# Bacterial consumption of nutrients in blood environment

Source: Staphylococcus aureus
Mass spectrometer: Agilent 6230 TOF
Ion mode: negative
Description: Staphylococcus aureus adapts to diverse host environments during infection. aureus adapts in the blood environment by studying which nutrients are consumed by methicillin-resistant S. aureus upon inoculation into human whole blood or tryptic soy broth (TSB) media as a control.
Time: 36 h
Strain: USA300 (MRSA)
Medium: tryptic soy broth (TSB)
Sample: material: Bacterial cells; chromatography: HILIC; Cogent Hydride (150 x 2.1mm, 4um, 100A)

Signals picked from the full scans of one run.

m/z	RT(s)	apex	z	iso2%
217.016	45	2.1e5	1	-
237.984	46	1.1e6	1	11
187.006	46	9.0e5	1	-
188.987	46	3.1e5	1	6
203.001	46	1.9e5	1	-
112.936	46	1.7e5	-	-
226.016	46	5.7e4	-	-
305.069	47	2.3e5	1	-
184.957	47	5.4e4	-	-
605.121	48	1.0e5	1	16
269.977	48	8.4e4	1	-
126.951	49	1.3e6	1	10
124.982	49	1.3e5	-	-
1047.955	49	9.4e4	1	14
271.989	50	1.2e6	1	11
241.979	50	1.9e5	1	11
110.973	50	6.4e4	-	-
80.916	51	6.1e5	-	-
227.972	51	3.9e5	-	-
124.923	51	2.2e5	1	-
178.840	51	2.1e5	1	96
78.918	52	6.0e5	-	-
257.973	52	3.4e5	1	11
302.000	52	1.3e5	1	-
357.077	52	6.2e4	-	-
206.995	53	1.8e5	1	6
485.281	53	1.6e5	1	6
224.761	53	9.0e4	-	-
220.766	53	5.4e4	-	-
222.763	54	1.2e5	-	-
272.933	58	5.7e4	1	9
369.006	61	1.0e5	1	-
173.008	62	1.1e7	1	2
129.018	62	8.2e5	1	1
85.029	62	4.2e5	1	-
114.999	62	7.0e4	-	-
250.143	62	5.4e4	-	-
174.838	63	1.4e5	-	-
176.832	63	5.5e4	1	-
329.151	64	1.0e5	1	34
197.808	65	1.3e5	1	48
258.097	67	2.0e5	-	-
200.091	67	1.6e5	-	-
357.164	67	8.0e4	-	-
165.054	68	1.8e6	1	-
201.031	68	1.4e6	1	35
244.081	68	3.2e5	-	-
535.109	68	1.3e5	-	-
297.133	68	7.7e4	-	-
343.150	68	7.4e4	-	-
270.090	68	7.3e4	-	-
240.041	68	5.8e4	-	-
131.070	69	2.3e6	1	1
167.047	69	2.0e6	1	35
565.120	69	1.6e5	-	-
263.148	69	1.1e5	-	-
220.027	69	8.3e4	-	-
329.135	69	7.1e4	-	-
315.119	70	1.7e6	1	-
373.124	70	1.9e5	1	-
145.013	70	1.6e5	-	-
595.130	70	1.6e5	-	-
181.049	70	1.5e5	-	-
149.027	70	1.2e5	-	-
631.246	70	1.1e5	-	-
187.021	70	1.0e5	-	-
185.003	70	9.9e4	-	-
217.028	70	9.8e4	-	-
268.093	70	8.4e4	-	-
362.025	70	5.7e4	-	-
103.003	71	2.8e6	1	-
59.014	71	5.1e5	-	-
175.023	71	4.6e5	1	-
153.031	71	3.4e5	1	-
272.069	71	3.1e5	1	-
216.051	71	2.2e5	-	-
516.183	71	2.1e5	1	9
340.103	71	1.8e5	-	-
135.970	71	1.7e5	-	-
238.986	71	1.4e5	-	-
168.980	71	1.3e5	-	-
355.067	71	1.2e5	-	-
138.969	71	9.1e4	-	-
481.152	71	8.2e4	-	-
152.991	71	6.8e4	-	-
541.167	71	6.5e4	-	-
313.057	71	6.1e4	-	-
117.019	72	1.3e6	1	-
238.084	72	9.1e5	1	36
202.107	72	4.0e5	1	-
306.118	72	3.6e5	-	-
205.034	72	9.5e4	-	-
73.029	72	6.1e4	-	-
208.073	73	2.6e5	-	-
405.028	73	1.9e5	-	-
161.045	73	1.7e5	-	-
172.096	73	1.4e5	-	-
224.068	73	1.2e5	-	-
359.061	73	1.1e5	1	-
87.008	73	6.6e4	-	-
